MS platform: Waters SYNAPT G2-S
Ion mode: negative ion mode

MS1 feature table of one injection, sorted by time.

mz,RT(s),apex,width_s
446.904,22,3.3e2,28
321.854,22,1.6e2,16
293.934,54,1.0e3,29
134.895,54,8.4e2,17
178.965,54,5.2e2,12
206.959,54,4.4e2,20
238.986,54,4.4e2,15
492.958,54,4.0e2,20
253.918,59,9.8e2,20
151.887,59,9.0e2,12
353.994,59,7.5e2,16
168.890,59,7.4e2,12
326.942,59,7.4e2,15
270.958,59,4.6e2,25
271.056,63,1.2e3,25
568.943,63,9.8e2,20
213.001,63,9.6e2,12
370.908,63,8.4e2,20
258.991,63,7.3e2,25
152.895,63,6.8e2,20
292.958,63,5.1e2,16
155.951,63,4.6e2,28
180.912,63,3.6e2,45
463.101,63,3.0e2,28
167.034,66,1.5e3,12
280.989,66,1.3e3,20
160.061,66,1.1e3,20
343.025,66,8.7e2,24
173.094,66,8.6e2,16
289.936,66,7.8e2,23
463.985,66,7.4e2,15
408.997,66,6.1e2,20
296.959,66,4.1e2,16
245.093,71,5.2e2,23
151.001,71,4.2e2,28
503.068,71,3.9e2,20
117.019,74,1.4e3,12
141.019,74,1.0e3,16
290.086,74,7.3e2,20
157.014,74,6.2e2,25
327.083,74,5.7e2,20
248.968,74,5.5e2,33
289.085,74,5.1e2,20
183.052,79,1.6e3,16
418.107,79,1.3e3,16
245.113,79,1.1e3,21
267.096,79,9.4e2,21
174.076,79,5.1e2,16
343.066,82,1.2e3,33
229.119,82,7.0e2,25
111.045,82,5.9e2,12
130.966,82,4.3e2,41
260.882,82,3.1e2,33
200.056,82,3.0e2,28
249.975,82,2.4e2,21
243.991,87,1.5e3,15
152.072,87,1.5e3,15
346.053,87,7.7e2,12
369.041,87,3.4e2,23
108.045,91,1.1e3,48
232.998,91,4.3e2,16
475.041,91,2.9e2,25
103.040,94,1.5e3,16
212.054,94,1.1e3,23
210.039,94,7.4e2,28
206.977,94,7.3e2,12
102.056,94,7.0e2,16
316.993,94,7.0e2,12
423.075,94,6.7e2,28
171.028,94,6.1e2,20
112.985,94,4.5e2,20
126.056,94,3.1e2,15
143.035,99,1.3e3,53
174.956,99,1.2e3,36
298.041,99,7.9e2,28
145.931,99,7.6e2,36
172.062,99,4.1e2,41
157.077,102,1.4e3,13
310.994,102,1.4e3,13
217.071,107,1.3e3,20
122.036,107,1.1e3,32
111.045,110,1.2e3,13
290.034,115,1.3e3,37
232.083,115,1.3e3,17
244.028,115,1.2e3,25
246.043,115,1.1e3,37
264.090,119,1.4e3,20
275.113,119,1.4e3,29
325.052,119,1.3e3,32
358.113,119,8.6e2,17
323.039,119,6.7e2,29
403.123,122,1.5e3,20
187.061,122,1.5e3,24
272.023,122,1.3e3,24
443.118,122,1.3e3,24
391.122,122,1.2e3,20
417.103,122,1.1e3,20
199.061,122,8.5e2,24
345.118,127,1.3e3,36
417.139,127,1.3e3,53
241.072,127,1.2e3,24
239.056,127,1.2e3,37
419.155,127,1.0e3,57
397.076,139,1.5e3,44
221.045,139,1.0e3,32
303.054,148,1.0e3,37
251.056,148,1.0e3,44
176.028,148,9.6e2,64
301.039,148,8.1e2,29
320.117,148,7.4e2,40
175.039,148,6.0e2,32
441.140,151,1.1e3,45
267.085,151,7.2e2,25
285.134,156,1.2e3,37
332.117,156,1.2e3,29
429.048,156,1.1e3,25
313.038,156,9.5e2,25
331.013,156,7.9e2,24
257.103,156,7.8e2,49
331.092,156,7.6e2,44
161.061,156,5.9e2,17
195.051,160,1.4e3,17
431.227,160,1.3e3,32
243.033,160,1.2e3,49
245.139,160,1.1e3,17
103.004,160,1.1e3,29
253.072,160,1.0e3,17
225.113,160,7.2e2,49
235.060,164,1.3e3,17
429.176,164,1.3e3,37
453.137,164,1.2e3,41
467.116,164,1.2e3,17
411.128,164,9.9e2,20
330.102,164,9.6e2,17
319.049,173,1.2e3,25
265.071,176,1.2e3,20
114.028,176,9.4e2,49
563.209,180,1.5e3,37
334.132,180,8.5e2,32
269.011,184,4.9e2,28
412.104,184,4.7e2,45
153.056,184,4.5e2,33
172.991,188,1.5e3,45
445.205,188,1.4e3,17
343.047,188,1.3e3,25
427.119,188,1.1e3,17
427.159,188,6.0e2,28
223.096,188,4.6e2,76
213.113,188,4.4e2,24
565.186,188,4.2e2,17
411.091,188,3.7e2,28
147.045,193,1.5e3,20
287.149,193,1.5e3,32
432.230,193,1.4e3,45
455.153,193,1.4e3,28
301.037,193,1.4e3,24
481.129,193,1.2e3,20
329.123,193,1.1e3,25
171.103,193,1.1e3,17
449.106,193,8.7e2,73
371.131,193,8.6e2,20
325.037,193,7.8e2,32
443.153,193,7.7e2,85
315.179,193,5.8e2,28
345.117,193,5.6e2,101
315.054,196,1.2e3,37
445.170,196,1.1e3,20
429.136,196,1.1e3,28
419.132,196,8.0e2,41
181.086,196,7.7e2,24
246.038,196,7.5e2,28
273.170,196,5.6e2,25
457.071,196,4.9e2,24
209.045,201,1.5e3,20
430.214,201,1.4e3,37
333.136,201,9.9e2,28
405.118,201,9.5e2,25
313.164,201,9.2e2,37
571.146,201,8.4e2,20
426.180,201,7.8e2,28
497.197,201,6.7e2,33
235.059,201,6.7e2,33
162.023,201,5.6e2,45
493.130,201,4.0e2,40
251.093,201,3.0e2,36
541.262,204,1.3e3,24
285.132,204,1.2e3,28
355.047,204,1.0e3,25
193.086,204,7.8e2,20
215.128,204,7.1e2,28
185.118,208,1.5e3,33
269.101,208,9.3e2,23
229.108,208,8.5e2,32
251.090,208,7.0e2,68
493.169,208,3.3e2,28
452.123,208,3.0e2,24
425.142,213,1.3e3,40
447.186,213,1.1e3,33
366.062,213,7.6e2,32
431.150,213,6.5e2,25
